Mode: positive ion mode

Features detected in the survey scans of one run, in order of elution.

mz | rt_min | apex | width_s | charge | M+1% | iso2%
279.092 | 3.89 | 7.5e3 | 86 | - | - | -
158.961 | 3.89 | 6.3e3 | 116 | - | - | -
542.834 | 3.89 | 3.7e3 | 2 | - | - | -
551.103 | 3.90 | 3.4e4 | 2 | - | - | -
550.854 | 3.90 | 2.9e4 | 2 | 2 | 70 | -
728.456 | 3.90 | 2.8e4 | 2 | 3 | 107 | -
552.343 | 3.90 | 1.8e4 | 3 | - | - | -
552.090 | 3.90 | 1.7e4 | 3 | 2 | 70 | -
730.108 | 3.90 | 1.2e4 | 3 | 3 | 113 | -
546.846 | 3.90 | 9.6e3 | 2 | - | - | -
551.604 | 3.90 | 8.5e3 | 3 | - | - | -
546.594 | 3.90 | 8.1e3 | 2 | 2 | 71 | -
458.362 | 3.90 | 6.5e3 | 3 | - | - | -
552.841 | 3.90 | 5.5e3 | 2 | - | - | -
542.579 | 3.90 | 5.1e3 | 2 | - | - | -
547.832 | 3.90 | 4.2e3 | 2 | 2 | 69 | -
548.083 | 3.90 | 4.2e3 | 2 | - | - | -
553.582 | 3.90 | 6.7e3 | 2 | - | - | -
562.110 | 3.91 | 4.2e4 | 2 | - | - | -
561.858 | 3.91 | 3.6e4 | 2 | 2 | 76 | -
743.132 | 3.91 | 2.8e4 | 2 | 3 | 122 | -
563.347 | 3.91 | 2.3e4 | 3 | - | - | -
563.097 | 3.91 | 2.1e4 | 2 | 2 | 67 | -
130.967 | 3.91 | 1.7e4 | 126 | - | - | -
562.612 | 3.91 | 1.2e4 | 2 | - | - | -
744.784 | 3.91 | 1.2e4 | 2 | 3 | 118 | -
557.852 | 3.91 | 1.2e4 | 2 | - | - | -
557.602 | 3.91 | 1.0e4 | 2 | 2 | 70 | -
563.848 | 3.91 | 5.8e3 | 2 | - | - | -
559.089 | 3.91 | 5.2e3 | 2 | 1 | 51 | -
558.839 | 3.91 | 4.2e3 | 2 | - | - | -
578.592 | 3.91 | 4.0e3 | 2 | - | - | -
564.343 | 3.91 | 8.5e3 | 3 | 2 | 52 | -
564.596 | 3.91 | 7.9e3 | 3 | - | - | -
737.791 | 3.91 | 3.9e3 | 2 | - | - | -
761.586 | 3.91 | 3.8e3 | 14 | - | - | -
573.117 | 3.92 | 5.0e4 | 2 | - | - | -
572.863 | 3.92 | 4.2e4 | 2 | 2 | 76 | -
574.353 | 3.92 | 2.9e4 | 2 | 1 | 29 | -
757.807 | 3.92 | 2.8e4 | 2 | 3 | 116 | -
573.617 | 3.92 | 1.4e4 | 2 | - | - | -
759.460 | 3.92 | 1.2e4 | 3 | 3 | 110 | -
568.857 | 3.92 | 1.2e4 | 3 | - | - | -
574.854 | 3.92 | 7.1e3 | 2 | - | - | -
569.848 | 3.92 | 4.8e3 | 2 | - | - | -
165.045 | 3.92 | 3.8e3 | 11 | - | - | -
574.103 | 3.93 | 2.2e4 | 3 | 2 | 79 | -
568.608 | 3.93 | 9.7e3 | 3 | 2 | 76 | -
575.849 | 3.93 | 6.1e3 | 2 | - | - | -
560.345 | 3.93 | 3.8e3 | 2 | - | - | -
584.123 | 3.93 | 6.2e4 | 2 | - | - | -
583.871 | 3.93 | 4.8e4 | 2 | 2 | 81 | -
585.360 | 3.93 | 3.4e4 | 2 | 1 | 31 | -
772.483 | 3.93 | 3.0e4 | 3 | 3 | 120 | -
585.112 | 3.93 | 2.7e4 | 2 | 2 | 75 | -
584.623 | 3.93 | 1.8e4 | 2 | - | - | -
579.867 | 3.93 | 1.5e4 | 3 | - | - | -
579.614 | 3.93 | 1.2e4 | 3 | 2 | 73 | -
580.853 | 3.93 | 5.7e3 | 2 | 2 | 59 | -
581.105 | 3.93 | 5.1e3 | 3 | - | - | -
600.606 | 3.93 | 4.3e3 | 2 | - | - | -
580.368 | 3.93 | 4.0e3 | 2 | - | - | -
571.350 | 3.93 | 3.7e3 | 2 | - | - | -
774.133 | 3.94 | 1.4e4 | 3 | 3 | 103 | -
585.861 | 3.94 | 9.9e3 | 2 | 2 | 107 | -
600.850 | 3.94 | 4.0e3 | 2 | 2 | 69 | -
594.879 | 3.94 | 6.2e4 | 2 | 2 | 82 | -
596.367 | 3.94 | 4.1e4 | 2 | - | - | -
787.156 | 3.94 | 3.5e4 | 2 | 3 | 117 | -
596.117 | 3.94 | 3.4e4 | 2 | 2 | 77 | -
595.630 | 3.94 | 2.2e4 | 2 | - | - | -
590.872 | 3.94 | 1.6e4 | 3 | - | - | -
788.811 | 3.94 | 1.5e4 | 2 | 3 | 116 | -
586.607 | 3.94 | 1.2e4 | 2 | - | - | -
596.868 | 3.94 | 1.2e4 | 2 | - | - | -
784.581 | 3.94 | 5.2e3 | 16 | - | - | -
611.860 | 3.94 | 4.1e3 | 1 | - | - | -
607.122 | 3.95 | 3.3e4 | 3 | 2 | 97 | -
590.620 | 3.95 | 1.2e4 | 2 | 2 | 79 | -
597.360 | 3.95 | 1.2e4 | 2 | 2 | 81 | -
760.583 | 3.95 | 9.0e3 | 18 | - | - | -
592.112 | 3.95 | 6.1e3 | 2 | 1 | 50 | -
591.859 | 3.95 | 5.7e3 | 3 | 2 | 63 | -
488.516 | 3.95 | 4.2e3 | 2 | - | - | -
790.799 | 3.95 | 3.9e3 | 2 | - | - | -
605.886 | 3.95 | 7.3e4 | 2 | 2 | 91 | -
607.374 | 3.95 | 4.9e4 | 2 | 1 | 28 | -
801.833 | 3.95 | 3.8e4 | 2 | 3 | 121 | -
606.635 | 3.95 | 2.8e4 | 2 | - | - | -
601.876 | 3.95 | 1.9e4 | 2 | - | - | -
601.627 | 3.95 | 1.6e4 | 3 | 2 | 75 | -
607.875 | 3.95 | 1.5e4 | 2 | 2 | 89 | -
597.617 | 3.95 | 1.4e4 | 3 | - | - | -
602.864 | 3.95 | 6.6e3 | 2 | 2 | 62 | -
603.118 | 3.95 | 6.2e3 | 2 | - | - | -
489.502 | 3.95 | 5.2e3 | 2 | - | - | -
489.302 | 3.95 | 4.8e3 | 2 | - | - | -
593.363 | 3.95 | 4.5e3 | 2 | - | - | -
582.356 | 3.95 | 4.2e3 | 3 | - | - | -
805.140 | 3.95 | 3.7e3 | 2 | 3 | 114 | -
803.487 | 3.96 | 1.7e4 | 2 | 3 | 113 | -
602.381 | 3.96 | 5.7e3 | 2 | - | - | -
623.360 | 3.96 | 3.9e3 | 2 | - | - | -
490.501 | 3.96 | 3.8e3 | 2 | - | - | -
618.383 | 3.96 | 5.7e4 | 2 | 1 | 28 | -
618.129 | 3.96 | 4.7e4 | 2 | 2 | 84 | -
816.508 | 3.96 | 4.6e4 | 2 | 3 | 125 | -
617.643 | 3.96 | 3.4e4 | 2 | - | - | -
612.885 | 3.96 | 2.7e4 | 2 | - | - | -
818.161 | 3.96 | 2.0e4 | 2 | 3 | 110 | -
618.882 | 3.96 | 1.9e4 | 2 | 2 | 81 | -
612.635 | 3.96 | 1.8e4 | 2 | 2 | 86 | -
498.310 | 3.96 | 1.2e4 | 2 | - | - | -
497.319 | 3.96 | 8.9e3 | 2 | - | - | -
498.111 | 3.96 | 8.7e3 | 3 | - | - | -
758.568 | 3.96 | 8.1e3 | 3 | - | - | -
497.119 | 3.96 | 7.9e3 | 2 | - | - | -
613.386 | 3.96 | 7.4e3 | 2 | - | - | -
498.512 | 3.96 | 7.0e3 | 3 | 1 | 53 | -
493.915 | 3.96 | 6.5e3 | 2 | - | - | -
604.371 | 3.96 | 5.8e3 | 2 | - | - | -
633.629 | 3.96 | 5.7e3 | 2 | - | - | -
633.869 | 3.96 | 5.3e3 | 2 | 2 | 86 | -
494.704 | 3.96 | 4.9e3 | 2 | - | - | -
493.713 | 3.96 | 4.8e3 | 2 | - | - | -
604.117 | 3.96 | 4.1e3 | 2 | 2 | 94 | -
619.628 | 3.97 | 1.9e4 | 3 | - | - | -
613.871 | 3.97 | 7.4e3 | 2 | 2 | 72 | -
614.122 | 3.97 | 6.8e3 | 3 | - | - | -
499.306 | 3.97 | 6.0e3 | 2 | - | - | -
494.906 | 3.97 | 5.9e3 | 2 | - | - | -
497.523 | 3.97 | 5.8e3 | 2 | - | - | -
819.815 | 3.97 | 4.5e3 | 2 | - | - | -
820.484 | 3.97 | 4.3e3 | 2 | - | - | -
838.827 | 3.97 | 4.3e3 | 2 | - | - | -
620.609 | 3.97 | 4.2e3 | 2 | - | - | -
620.130 | 3.97 | 3.8e3 | 2 | - | - | -
823.485 | 3.97 | 3.7e3 | 2 | 3 | 114 | -
629.387 | 3.97 | 7.3e4 | 2 | 1 | 27 | -
831.184 | 3.97 | 5.7e4 | 2 | 3 | 122 | -
629.137 | 3.97 | 5.4e4 | 2 | 2 | 82 | -
628.650 | 3.97 | 4.4e4 | 2 | - | - | -
623.891 | 3.97 | 2.9e4 | 2 | - | - | -
832.838 | 3.97 | 2.7e4 | 2 | 3 | 119 | -
629.890 | 3.97 | 2.1e4 | 2 | 2 | 92 | -
623.640 | 3.97 | 2.0e4 | 3 | 2 | 95 | -
506.125 | 3.97 | 1.9e4 | 2 | - | - | -
507.116 | 3.97 | 1.8e4 | 3 | - | - | -
506.915 | 3.97 | 1.6e4 | 3 | - | - | -
505.925 | 3.97 | 1.5e4 | 2 | - | - | -
507.318 | 3.97 | 1.3e4 | 2 | - | - | -
506.327 | 3.97 | 1.3e4 | 3 | - | - | -
502.720 | 3.97 | 1.1e4 | 3 | - | - | -
507.912 | 3.97 | 1.1e4 | 2 | - | - | -
502.521 | 3.97 | 1.1e4 | 2 | - | - | -
503.710 | 3.97 | 9.9e3 | 2 | - | - | -
624.391 | 3.97 | 8.9e3 | 2 | - | - | -
625.131 | 3.97 | 8.3e3 | 3 | - | - | -
624.877 | 3.97 | 7.2e3 | 2 | 2 | 77 | -
644.878 | 3.97 | 7.1e3 | 2 | 2 | 81 | -
502.922 | 3.97 | 7.1e3 | 3 | - | - | -
508.312 | 3.97 | 6.0e3 | 2 | - | - | -
507.516 | 3.97 | 5.9e3 | 2 | - | - | -
503.911 | 3.97 | 5.6e3 | 2 | - | - | -
506.527 | 3.97 | 5.6e3 | 2 | - | - | -
825.847 | 3.97 | 5.0e3 | 2 | - | - | -
631.864 | 3.97 | 4.0e3 | 1 | - | - | -
622.375 | 3.97 | 3.9e3 | 3 | - | - | -
515.131 | 3.98 | 2.5e4 | 2 | - | - | -
634.646 | 3.98 | 2.4e4 | 3 | 2 | 97 | -
516.123 | 3.98 | 2.4e4 | 3 | - | - | -
511.727 | 3.98 | 1.2e4 | 2 | - | - | -
515.334 | 3.98 | 1.1e4 | 2 | - | - | -
644.627 | 3.98 | 8.7e3 | 2 | 2 | 57 | -
512.719 | 3.98 | 8.5e3 | 2 | - | - | -
615.376 | 3.98 | 8.0e3 | 2 | - | - | -
834.492 | 3.98 | 7.6e3 | 2 | 3 | 86 | -
503.508 | 3.98 | 7.4e3 | 2 | - | - | -
506.705 | 3.98 | 5.2e3 | 2 | - | - | -
782.565 | 3.98 | 4.6e3 | 15 | - | - | -
615.628 | 3.98 | 4.4e3 | 2 | - | - | -
631.612 | 3.98 | 4.2e3 | 1 | - | - | -
845.857 | 3.98 | 7.2e4 | 2 | 3 | 129 | -
640.142 | 3.98 | 6.7e4 | 3 | 2 | 90 | -
639.655 | 3.98 | 5.7e4 | 3 | - | - | -
634.897 | 3.98 | 3.7e4 | 3 | - | - | -
847.511 | 3.98 | 3.5e4 | 2 | 3 | 113 | -
515.921 | 3.98 | 3.4e4 | 3 | - | - | -
514.932 | 3.98 | 3.1e4 | 3 | - | - | -
640.896 | 3.98 | 2.9e4 | 2 | - | - | -
515.721 | 3.98 | 2.8e4 | 3 | - | - | -
514.731 | 3.98 | 2.7e4 | 3 | - | - | -
630.635 | 3.98 | 2.4e4 | 3 | - | - | -
641.388 | 3.98 | 2.3e4 | 3 | 2 | 99 | -
511.525 | 3.98 | 1.9e4 | 3 | - | - | -
516.713 | 3.98 | 1.4e4 | 2 | - | - | -
512.516 | 3.98 | 1.4e4 | 3 | - | - | -
511.324 | 3.98 | 1.3e4 | 3 | - | - | -
635.887 | 3.98 | 1.2e4 | 2 | 2 | 51 | -
636.136 | 3.98 | 1.2e4 | 2 | 1 | 66 | -
626.384 | 3.98 | 1.1e4 | 3 | - | - | -
849.163 | 3.98 | 8.9e3 | 2 | - | - | -
511.927 | 3.98 | 5.8e3 | 2 | - | - | -
656.132 | 3.98 | 5.4e3 | 2 | - | - | -
849.829 | 3.98 | 5.1e3 | 2 | - | - | -
528.317 | 3.98 | 5.0e3 | 1 | - | - | -
840.515 | 3.98 | 4.5e3 | 2 | 3 | 112 | -
523.937 | 3.99 | 4.8e4 | 2 | - | - | -
862.187 | 3.99 | 4.2e4 | 2 | 3 | 136 | -
524.930 | 3.99 | 3.8e4 | 2 | - | - | -
651.903 | 3.99 | 3.5e4 | 2 | - | - | -
645.653 | 3.99 | 3.2e4 | 2 | 2 | 91 | -
641.643 | 3.99 | 3.0e4 | 3 | - | - | -
520.131 | 3.99 | 2.1e4 | 2 | - | - | -
520.533 | 3.99 | 2.0e4 | 2 | - | - | -
521.319 | 3.99 | 1.9e4 | 2 | - | - | -
525.127 | 3.99 | 1.8e4 | 2 | - | - | -
516.916 | 3.99 | 1.7e4 | 2 | - | - | -
521.120 | 3.99 | 1.5e4 | 2 | - | - | -
521.523 | 3.99 | 1.4e4 | 2 | - | - | -
647.142 | 3.99 | 1.1e4 | 2 | - | - | -
646.407 | 3.99 | 1.1e4 | 2 | - | - | -
637.387 | 3.99 | 1.1e4 | 2 | - | - | -
516.321 | 3.99 | 1.1e4 | 3 | - | - | -
512.314 | 3.99 | 9.7e3 | 2 | - | - | -
520.731 | 3.99 | 8.8e3 | 2 | - | - | -
647.393 | 3.99 | 8.7e3 | 2 | - | - | -
655.881 | 3.99 | 7.8e3 | 2 | 2 | 82 | -
666.888 | 3.99 | 7.8e3 | 2 | 2 | 109 | -
867.843 | 3.99 | 7.1e3 | 2 | - | - | -
626.134 | 3.99 | 6.9e3 | 1 | 2 | 85 | -
537.123 | 3.99 | 6.8e3 | 2 | - | - | -
637.640 | 3.99 | 6.8e3 | 2 | - | - | -
642.868 | 3.99 | 4.9e3 | 2 | - | - | -
855.190 | 3.99 | 4.9e3 | 2 | - | - | -
642.619 | 3.99 | 4.8e3 | 1 | - | - | -
523.739 | 3.99 | 6.3e4 | 2 | - | - | -
524.725 | 3.99 | 5.4e4 | 2 | 1 | 45 | -
523.534 | 3.99 | 5.0e4 | 2 | - | - | -
645.903 | 3.99 | 4.6e4 | 2 | - | - | -
524.527 | 3.99 | 4.3e4 | 2 | - | - | -
652.396 | 3.99 | 3.3e4 | 2 | 2 | 88 | -
520.330 | 3.99 | 2.9e4 | 2 | - | - | -
533.932 | 3.99 | 2.2e4 | 3 | 1 | 43 | -
525.522 | 3.99 | 2.1e4 | 2 | - | - | -
524.135 | 3.99 | 2.0e4 | 2 | - | - | -
525.925 | 3.99 | 1.9e4 | 2 | - | - | -
545.928 | 3.99 | 1.1e4 | 2 | - | - | -
653.148 | 3.99 | 8.3e3 | 2 | - | - | -
529.704 | 3.99 | 6.6e3 | 1 | - | - | -
532.343 | 4.00 | 7.4e4 | 2 | - | - | -
532.741 | 4.00 | 7.1e4 | 2 | - | - | -
656.909 | 4.00 | 6.1e4 | 2 | - | - | -
533.733 | 4.00 | 5.6e4 | 2 | - | - | -
876.861 | 4.00 | 5.5e4 | 2 | 3 | 132 | -
662.911 | 4.00 | 4.3e4 | 2 | - | - | -
652.647 | 4.00 | 4.1e4 | 3 | - | - | -
529.138 | 4.00 | 4.0e4 | 2 | - | - | -
656.657 | 4.00 | 3.4e4 | 3 | 2 | 101 | -
532.943 | 4.00 | 3.1e4 | 3 | - | - | -
528.934 | 4.00 | 3.0e4 | 2 | - | - | -
529.336 | 4.00 | 3.0e4 | 2 | - | - | -
530.128 | 4.00 | 2.6e4 | 2 | - | - | -
529.926 | 4.00 | 2.0e4 | 2 | - | - | -
657.413 | 4.00 | 1.8e4 | 2 | - | - | -
648.396 | 4.00 | 1.7e4 | 4 | - | - | -
657.900 | 4.00 | 1.4e4 | 2 | - | - | -
863.838 | 4.00 | 1.3e4 | 2 | 3 | 104 | -
648.649 | 4.00 | 1.0e4 | 2 | - | - | -
545.729 | 4.00 | 9.1e3 | 1 | - | - | -
884.883 | 4.00 | 8.9e3 | 2 | - | - | -
653.881 | 4.00 | 8.4e3 | 2 | - | - | -
546.129 | 4.00 | 8.0e3 | 1 | - | - | -
865.491 | 4.00 | 8.0e3 | 1 | - | - | -
869.874 | 4.00 | 7.9e3 | 2 | 3 | 81 | -
653.630 | 4.00 | 7.7e3 | 2 | - | - | -
538.510 | 4.00 | 6.9e3 | 2 | - | - | -
866.161 | 4.00 | 6.0e3 | 2 | - | - | -
657.628 | 4.00 | 5.0e3 | 2 | - | - | -
891.536 | 4.00 | 7.6e4 | 2 | 3 | 117 | -
533.331 | 4.00 | 6.4e4 | 2 | - | - | -
667.916 | 4.00 | 6.2e4 | 2 | - | - | -
663.654 | 4.00 | 5.4e4 | 2 | - | - | -
673.915 | 4.00 | 5.3e4 | 2 | 2 | 88 | -
537.940 | 4.00 | 5.0e4 | 3 | - | - | -
541.749 | 4.00 | 4.7e4 | 3 | - | - | -
667.665 | 4.00 | 3.9e4 | 3 | 2 | 98 | -
537.740 | 4.00 | 3.9e4 | 2 | - | - | -
538.141 | 4.00 | 3.8e4 | 3 | - | - | -
542.739 | 4.00 | 3.8e4 | 2 | - | - | -
663.903 | 4.00 | 3.5e4 | 2 | - | - | -
534.528 | 4.00 | 3.4e4 | 2 | - | - | -
538.931 | 4.00 | 3.3e4 | 2 | - | - | -
534.328 | 4.00 | 2.8e4 | 3 | - | - | -
534.729 | 4.00 | 2.5e4 | 2 | - | - | -
538.732 | 4.00 | 2.5e4 | 2 | - | - | -
539.133 | 4.00 | 2.4e4 | 2 | - | - | -
538.342 | 4.00 | 2.0e4 | 2 | - | - | -
530.326 | 4.00 | 2.0e4 | 2 | - | - | -
878.518 | 4.00 | 1.9e4 | 2 | 3 | 105 | -
668.417 | 4.00 | 1.8e4 | 2 | - | - | -
668.904 | 4.00 | 1.5e4 | 2 | 2 | 83 | -
669.156 | 4.00 | 1.5e4 | 2 | - | - | -
894.834 | 4.00 | 1.4e4 | 2 | 3 | 163 | -
666.389 | 4.00 | 1.4e4 | 2 | 1 | 61 | -
658.149 | 4.00 | 1.3e4 | 2 | - | - | -
882.520 | 4.00 | 1.2e4 | 2 | - | - | -
554.933 | 4.00 | 1.0e4 | 1 | - | - | -
897.531 | 4.00 | 1.0e4 | 1 | - | - | -
518.919 | 4.00 | 9.0e3 | 2 | - | - | -
664.636 | 4.00 | 8.9e3 | 1 | - | - | -
786.599 | 4.00 | 6.3e3 | 14 | - | - | -
906.215 | 4.01 | 7.4e4 | 2 | 3 | 139 | -
550.555 | 4.01 | 6.2e4 | 3 | - | - | -
546.949 | 4.01 | 5.4e4 | 2 | - | - | -
684.922 | 4.01 | 5.4e4 | 2 | - | - | -
551.545 | 4.01 | 5.3e4 | 3 | - | - | -
678.672 | 4.01 | 4.2e4 | 3 | 2 | 102 | -
547.537 | 4.01 | 3.2e4 | 2 | - | - | -
547.148 | 4.01 | 2.4e4 | 2 | - | - | -
907.867 | 4.01 | 2.2e4 | 2 | 3 | 125 | -
659.401 | 4.01 | 1.9e4 | 2 | - | - | -
893.183 | 4.01 | 1.9e4 | 2 | 3 | 128 | -
677.145 | 4.01 | 1.7e4 | 2 | - | - | -
680.163 | 4.01 | 1.5e4 | 2 | - | - | -
551.741 | 4.01 | 1.5e4 | 2 | - | - | -
554.536 | 4.01 | 1.5e4 | 3 | - | - | -
899.549 | 4.01 | 1.5e4 | 3 | - | - | -
675.161 | 4.01 | 1.3e4 | 2 | - | - | -
659.654 | 4.01 | 1.2e4 | 2 | - | - | -
675.893 | 4.01 | 1.1e4 | 2 | - | - | -
911.534 | 4.01 | 1.1e4 | 2 | - | - | -
548.139 | 4.01 | 1.0e4 | 2 | - | - | -
139.987 | 4.01 | 8.7e3 | 61 | - | - | -
546.746 | 4.02 | 7.0e4 | 2 | - | - | -
678.923 | 4.02 | 6.6e4 | 3 | - | - | -
685.668 | 4.02 | 6.4e4 | 3 | - | - | -
685.415 | 4.02 | 4.6e4 | 3 | 2 | 103 | -
546.547 | 4.02 | 4.2e4 | 2 | - | - | -
547.736 | 4.02 | 3.9e4 | 2 | - | - | -
547.938 | 4.02 | 2.8e4 | 2 | - | - | -
670.407 | 4.02 | 2.3e4 | 4 | - | - | -
688.404 | 4.02 | 2.2e4 | 2 | 2 | 63 | -
909.519 | 4.02 | 2.1e4 | 2 | 3 | 112 | -
539.935 | 4.02 | 2.1e4 | 2 | - | - | -
545.535 | 4.02 | 1.5e4 | 2 | - | - | -
552.921 | 4.02 | 1.4e4 | 2 | - | - | -
670.660 | 4.02 | 1.3e4 | 2 | - | - | -
686.898 | 4.02 | 1.3e4 | 2 | - | - | -
680.414 | 4.02 | 1.3e4 | 2 | - | - | -
540.134 | 4.02 | 1.1e4 | 2 | - | - | -
555.753 | 4.03 | 7.8e4 | 2 | - | - | -
689.929 | 4.03 | 7.8e4 | 2 | - | - | -
695.928 | 4.03 | 7.4e4 | 2 | 2 | 89 | -
560.345 | 4.03 | 7.1e4 | 3 | 1 | 40 | -
555.349 | 4.03 | 6.2e4 | 3 | - | - | -
568.359 | 4.03 | 5.1e4 | 2 | - | - | -
689.679 | 4.03 | 4.9e4 | 2 | 2 | 109 | -
556.341 | 4.03 | 4.1e4 | 2 | - | - | -
555.953 | 4.03 | 3.3e4 | 2 | - | - | -
701.436 | 4.03 | 3.2e4 | 3 | - | - | -
569.352 | 4.03 | 3.2e4 | 2 | - | - | -
699.410 | 4.03 | 3.1e4 | 2 | 2 | 49 | -
548.741 | 4.03 | 2.9e4 | 2 | - | - | -
581.149 | 4.03 | 2.8e4 | 2 | - | - | -
699.659 | 4.03 | 2.7e4 | 2 | - | - | -
572.343 | 4.03 | 2.6e4 | 2 | - | - | -
924.192 | 4.03 | 2.6e4 | 2 | 3 | 108 | -
550.739 | 4.03 | 2.4e4 | 2 | - | - | -
690.432 | 4.03 | 2.3e4 | 2 | - | - | -
688.149 | 4.03 | 2.3e4 | 2 | 2 | 76 | -
937.881 | 4.03 | 2.2e4 | 1 | - | - | -
681.418 | 4.03 | 2.2e4 | 2 | - | - | -
545.333 | 4.03 | 2.1e4 | 2 | - | - | -
922.539 | 4.03 | 2.1e4 | 2 | 3 | 128 | -
697.657 | 4.03 | 1.9e4 | 2 | 2 | 75 | -
564.927 | 4.03 | 1.8e4 | 2 | - | - | -
681.667 | 4.03 | 1.7e4 | 2 | - | - | -
562.125 | 4.03 | 1.7e4 | 2 | - | - | -
928.917 | 4.03 | 1.2e4 | 2 | - | - | -
564.158 | 4.03 | 7.6e4 | 2 | - | - | -
565.346 | 4.03 | 7.0e4 | 3 | 1 | 56 | -
707.932 | 4.03 | 6.3e4 | 2 | - | - | -
565.150 | 4.03 | 5.0e4 | 2 | - | - | -
700.687 | 4.03 | 4.9e4 | 3 | 2 | 130 | -
565.549 | 4.03 | 4.7e4 | 2 | - | - | -
564.759 | 4.03 | 4.4e4 | 2 | - | - | -
557.543 | 4.03 | 4.1e4 | 2 | - | - | -
710.162 | 4.03 | 3.9e4 | 2 | 2 | 64 | -
570.152 | 4.03 | 3.7e4 | 2 | - | - | -
578.158 | 4.03 | 3.3e4 | 1 | - | - | -
937.554 | 4.03 | 3.1e4 | 2 | - | - | -
572.149 | 4.03 | 3.0e4 | 2 | - | - | -
554.142 | 4.03 | 3.0e4 | 3 | - | - | -
557.743 | 4.03 | 2.6e4 | 1 | - | - | -
938.862 | 4.03 | 2.4e4 | 2 | - | - | -
697.174 | 4.03 | 2.3e4 | 2 | - | - | -
709.908 | 4.03 | 2.3e4 | 2 | 2 | 138 | -
566.146 | 4.03 | 2.2e4 | 2 | - | - | -
697.906 | 4.03 | 2.2e4 | 2 | - | - | -
